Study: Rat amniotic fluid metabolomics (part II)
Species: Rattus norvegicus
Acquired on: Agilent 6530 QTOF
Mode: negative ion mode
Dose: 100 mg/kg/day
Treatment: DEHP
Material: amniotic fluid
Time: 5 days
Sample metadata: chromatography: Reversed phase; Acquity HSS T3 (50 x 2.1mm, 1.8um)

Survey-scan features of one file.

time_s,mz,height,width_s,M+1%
1302,955.973,2.6e4,2,19
1302,966.001,2.4e4,3,20
1302,982.991,2.0e4,2,23
1303,242.943,7.0e3,829,-
1306,199.170,6.8e3,3,14
1306,299.097,4.0e3,4,31
1308,378.251,6.9e3,4,-
1309,297.239,4.4e3,14,-
1311,538.316,1.8e4,8,30
1311,982.992,4.5e3,3,23
1312,378.262,4.8e3,4,-
1312,271.227,4.6e3,5,19
1313,297.153,2.1e4,27,19
1314,585.344,5.7e3,3,37
1317,564.329,8.9e3,4,35
1319,588.331,2.5e4,3,32
1319,526.315,4.1e3,3,28
1320,500.279,1.9e4,3,27
1321,524.279,1.6e4,3,29
1323,297.243,2.0e4,8,18
1325,564.331,5.1e4,4,30
1325,554.303,7.6e3,4,32
1325,632.319,4.0e3,4,38
1326,588.332,1.5e5,3,31
1326,299.259,5.9e4,7,19
1326,578.302,2.0e4,3,31
1326,612.330,1.5e4,4,39
1326,656.318,9.8e3,3,37
1326,367.245,8.9e3,3,-
1327,500.279,5.7e4,3,27
1327,524.278,4.4e4,3,31
1327,476.278,7.3e3,4,26
1327,249.185,5.9e3,5,23
1328,540.331,4.7e4,3,29
1328,530.303,6.7e3,3,29
1329,367.235,2.4e4,3,-
1329,452.278,4.7e3,3,20
1333,116.928,2.2e4,148,-
1334,163.897,5.7e3,40,-
1336,540.332,3.2e5,3,27
1336,530.302,3.9e4,3,27
1336,608.319,2.1e4,4,33
1336,670.288,7.6e3,4,31
1336,173.926,7.6e3,7,-
1336,271.227,6.9e3,3,22
1336,626.276,6.5e3,4,40
1336,598.289,5.8e3,4,27
1336,612.261,5.7e3,4,39
1336,400.213,5.4e3,3,25
1336,676.304,5.4e3,4,31
1336,526.293,4.5e3,4,-
1336,452.278,2.1e4,3,24
1336,129.936,6.3e3,13,-
1337,566.347,1.1e4,4,35
1338,478.294,6.0e3,3,25
1340,134.893,8.6e3,134,-
1341,526.293,6.0e3,3,32
1343,590.347,8.5e3,3,35
1343,528.310,5.3e3,3,34
1343,119.908,4.7e3,40,-
1343,566.347,9.3e4,3,30
1343,556.318,1.4e4,3,30
1343,634.335,7.5e3,3,34
1343,415.249,5.2e3,4,28
1344,478.294,2.2e4,3,28
1344,275.200,4.9e3,3,22
1346,271.228,7.6e4,3,16
1346,339.215,6.3e3,4,22
1347,227.202,1.2e5,3,15
1347,295.189,1.8e4,3,17
1347,327.127,1.5e4,3,33
1347,357.157,1.1e4,4,20
1347,273.209,1.0e4,3,22
1347,573.491,6.8e3,4,47
1347,356.130,6.3e3,4,-
1347,346.101,6.1e3,4,-
1347,559.475,5.6e3,4,43
1347,285.161,5.4e3,3,16
1347,477.392,5.0e3,3,-
1347,539.358,4.4e3,3,-
1347,363.176,4.1e3,3,20
1347,365.105,4.1e3,3,17
1347,375.132,5.9e3,3,16
1347,425.148,5.4e3,4,29
1348,436.283,1.0e4,3,30
1348,528.309,1.1e4,3,28
1350,301.217,1.5e4,3,19
1351,277.217,1.2e4,4,19
1351,526.352,6.8e3,3,29
1351,327.254,1.5e4,5,24
1353,429.265,7.5e3,5,36
1353,462.299,5.9e3,3,-
1354,568.362,9.3e3,3,36
1354,253.217,3.3e4,4,16
1354,480.309,4.1e3,3,28
1356,365.246,6.6e3,2,21
1356,375.275,4.6e3,3,-
1359,568.362,7.2e4,3,31
1359,480.309,2.8e4,3,26
1359,241.217,2.1e4,6,-
1359,558.332,1.2e4,3,28
1359,636.349,6.7e3,3,39
1360,850.595,1.0e4,3,52
1360,456.160,5.4e3,3,-
1360,500.187,5.0e3,3,-
1361,327.233,8.2e5,3,23
1361,395.220,4.4e4,3,25
1361,385.191,1.7e4,3,23
1361,427.159,1.6e4,3,46
1361,659.507,1.6e4,3,48
1361,365.208,1.5e4,3,23
1361,364.213,1.1e4,3,-
1361,457.184,1.0e4,3,30
1361,673.522,8.4e3,3,55
1361,678.457,8.2e3,2,28
1361,475.165,7.5e3,3,-
1361,463.208,5.9e3,3,-
1361,465.137,5.5e3,3,-
1361,525.178,5.1e3,3,33
1361,446.132,4.4e3,3,-
1361,739.416,4.2e3,2,-
1361,782.421,4.1e3,3,-
1361,653.454,1.2e4,3,42
1361,361.190,6.3e3,4,30
1362,303.234,4.2e5,3,20
1362,371.222,2.4e4,3,23
1362,339.209,1.5e4,3,24
1362,635.507,1.1e4,3,48
1362,403.158,9.0e3,3,40
1362,361.193,8.4e3,4,22
1362,649.522,7.7e3,3,55
1362,433.186,6.0e3,3,31
1362,629.456,5.9e3,3,-
1362,501.181,4.5e3,2,-
1362,451.164,4.4e3,4,-
1363,279.233,1.3e5,3,20
1363,347.220,1.0e4,3,21
1363,625.522,8.4e3,3,46
1363,611.507,6.9e3,3,45
1363,379.157,5.3e3,4,-
1363,409.188,5.3e3,3,21
1364,367.245,2.8e4,19,-
1366,267.232,4.6e3,4,28
1366,377.273,8.1e4,27,27
1366,368.247,6.1e3,7,-
1367,464.315,5.4e3,3,30
1368,369.241,1.3e4,25,25
1369,587.507,1.3e4,3,37
1370,255.233,3.2e5,4,17
1370,355.158,4.5e4,3,34
1370,323.220,3.8e4,5,21
1370,374.132,3.0e4,4,-
1370,311.169,2.2e4,69,-
1370,301.238,2.1e4,4,19
1370,595.418,2.0e4,3,34
1370,594.395,1.8e4,3,-
1370,385.189,1.6e4,5,20
1370,533.454,1.6e4,4,38
1370,376.130,1.1e4,3,-
1370,391.207,1.0e4,3,-
1370,638.422,7.8e3,5,47
1370,663.413,7.2e3,4,44
1370,400.156,6.4e3,5,42
1370,805.659,6.0e3,3,51
1370,873.646,5.8e3,3,52
1370,823.632,4.7e3,3,50
1370,291.208,4.3e3,3,-
1371,374.133,2.5e4,5,-
1371,313.191,1.1e4,5,23
1371,384.160,7.4e3,5,-
1371,383.106,5.5e3,5,-
1371,329.248,4.9e4,3,22
1371,453.179,7.5e3,6,24
1371,613.399,7.4e3,5,40
1371,365.229,6.1e3,5,27
1371,603.371,5.1e3,4,38
1371,385.103,4.3e3,6,24
1372,393.135,9.6e3,6,21
1372,601.522,3.1e4,6,43
1372,403.164,1.1e4,6,22
1372,428.188,7.8e3,6,-
1373,391.289,1.1e5,12,26
1373,383.257,1.8e4,21,27
1373,382.262,1.2e4,22,-
1373,305.249,3.6e4,3,24
1375,281.249,3.3e5,3,19
1375,349.237,2.7e4,3,18
1375,627.539,2.6e4,3,45
1375,327.253,1.1e4,3,21
1375,381.175,9.8e3,3,-
1375,419.151,8.9e3,2,23
1375,339.207,8.0e3,3,-
1375,355.265,7.8e3,3,32
1375,454.202,6.9e3,3,39
1375,317.225,5.3e3,2,26
1375,417.222,5.0e3,2,-
1375,665.432,4.9e3,3,40
1375,382.178,4.4e3,3,-
1375,690.450,4.2e3,3,63
1375,429.180,9.3e3,3,30
1375,411.204,9.0e3,3,20
1375,479.194,6.0e3,5,-
1375,585.486,5.5e3,3,44
1376,381.260,4.9e4,20,-
1376,393.287,1.2e4,6,19
1377,331.265,9.9e4,3,23
1377,269.249,3.0e4,6,-
1377,399.249,8.2e3,2,-
1377,677.553,4.1e3,3,40
1380,270.252,5.3e3,6,-
1381,307.264,1.2e4,3,24
1382,516.156,4.1e3,9,33
1385,357.279,2.0e4,3,26
1389,333.279,8.0e3,4,23
1390,431.195,1.2e4,5,26
1390,481.209,9.4e3,4,-
1391,283.265,4.0e5,4,19
1391,383.190,3.2e4,3,36
1391,351.252,3.2e4,4,22
1391,329.269,1.8e4,4,22
1391,413.219,1.6e4,4,-
1391,402.164,1.4e4,3,-
1391,651.482,1.0e4,3,41
1391,589.518,1.0e4,4,37
1391,419.239,8.3e3,4,18
1391,412.191,8.2e3,4,-
1391,669.461,7.6e3,4,45
1391,411.138,7.5e3,4,-
1391,650.459,7.1e3,3,-
1391,659.434,6.7e3,4,40
1391,719.475,6.0e3,4,41
1391,404.165,5.6e3,3,-
1391,403.180,5.1e3,4,-
1391,312.172,4.9e3,64,-
1391,657.504,4.4e3,2,44
1391,428.188,4.4e3,3,-
1391,341.223,1.0e4,4,22
1391,421.220,9.2e3,4,-
1391,319.241,7.0e3,4,23
1391,413.135,6.0e3,4,-
1392,421.167,1.1e4,4,-
1392,456.218,1.1e4,5,-
1392,694.484,1.0e4,4,52
1392,423.164,8.6e3,5,24
1392,433.192,4.9e3,5,31
1395,372.303,7.1e3,3,26
1395,359.295,1.7e4,3,26
1395,309.280,9.1e3,3,22
1396,311.294,6.5e3,3,18
1414,134.892,7.2e3,32,-
1416,311.295,6.9e3,3,21
1423,745.550,7.4e3,4,48
1430,446.376,4.4e3,3,37
1433,734.535,8.5e3,4,49
1433,744.563,8.0e3,4,46
1442,883.543,4.7e3,4,45
1442,747.568,8.1e4,4,42
1442,421.227,2.5e4,15,26
1442,737.539,1.3e4,5,51
1442,217.952,1.3e4,7,18
1442,815.555,1.2e4,4,47
1442,877.526,5.6e3,4,55
1442,173.958,4.2e3,11,-
1442,945.512,4.2e3,4,46
1443,146.924,5.3e3,39,12
1443,192.928,4.3e3,10,-
1447,750.531,1.6e4,4,41
1451,134.889,5.8e3,12,-
1451,134.892,6.3e3,11,-
1453,163.898,4.2e3,71,-
1454,776.545,2.0e4,6,50
1454,201.889,4.5e3,33,-
1455,749.581,1.2e4,4,49
1457,850.560,5.0e3,4,52
1459,293.179,4.4e3,55,20
1460,160.842,5.6e3,71,-
1460,738.508,4.4e3,4,48
1461,826.561,3.5e4,5,49
1461,894.548,6.5e3,5,52
1461,816.532,5.6e3,4,48
1463,582.511,1.1e4,4,38
1463,762.567,4.6e3,4,44
1463,572.482,2.8e4,4,39
1463,668.456,4.5e3,4,52
1464,802.562,1.9e4,5,50
1468,764.525,5.8e3,4,53
1468,852.580,6.7e3,4,55
1469,852.574,6.7e3,6,55
1472,746.513,1.0e4,4,51
1472,509.376,6.1e3,4,36
1476,843.584,4.5e3,5,49
1476,775.597,1.3e4,5,41
1477,162.839,5.2e3,72,-
1477,421.227,2.4e4,5,27
1477,556.218,2.1e4,4,33
1477,514.275,8.9e3,3,43
1477,574.497,8.9e3,3,35
1477,486.279,7.5e3,3,44
1477,485.273,7.4e3,3,-
1477,722.512,6.5e3,4,49
1477,504.247,5.5e3,3,36
1477,530.270,4.8e3,3,52
1477,896.564,4.6e3,3,55
1478,134.894,1.9e4,6,15
1478,546.190,1.8e4,5,31
1478,550.185,5.7e3,5,33
1481,325.184,1.8e4,53,24
1481,846.550,7.2e3,5,50
1482,778.563,2.7e4,5,47
1483,119.036,5.7e3,32,-
1485,748.529,6.8e3,5,47
1485,134.891,5.1e3,6,-
1489,872.563,9.5e3,6,51
1489,367.358,6.7e3,5,27
1490,804.577,4.8e4,6,47
1490,217.952,1.3e4,16,20
1490,255.233,9.9e3,34,-
1490,794.547,6.9e3,6,49
1490,283.264,5.7e3,34,22
1490,934.535,4.1e3,6,45
1499,766.540,9.7e3,5,48
1501,854.592,3.4e4,5,50
1501,173.926,6.0e3,26,-
1501,173.958,4.2e3,27,-
1501,922.579,7.4e3,6,55
1501,844.563,5.0e3,5,56
1502,129.936,5.4e3,54,-
1504,600.512,8.3e3,4,41
1505,830.592,1.6e4,6,53
1505,173.930,5.3e3,10,-
1511,750.545,4.7e3,5,49
1515,774.546,7.7e3,5,55
1519,173.926,4.5e3,9,-
1520,790.597,5.0e3,6,43
1521,803.630,5.4e3,6,49
1522,750.544,6.3e3,5,48
1527,806.592,6.5e3,6,44
1540,832.608,9.4e3,6,54
1540,173.927,4.2e3,27,-
1543,855.660,8.4e3,7,55
1567,102.937,4.9e3,162,9
1571,102.934,4.4e3,9,-
1583,831.662,8.3e3,7,52
1590,173.928,4.4e3,30,-
1590,857.676,1.5e4,7,56
1598,339.200,4.7e3,70,-
1646,284.878,5.5e3,198,-
1653,778.566,5.5e3,7,-
1668,859.691,6.4e3,11,-
1696,102.938,4.2e3,9,-
1750,102.938,4.2e3,5,-
1756,780.584,6.0e3,9,63
1757,780.580,6.1e3,10,62
1787,119.036,6.3e3,6,-
1797,284.877,4.1e3,9,-
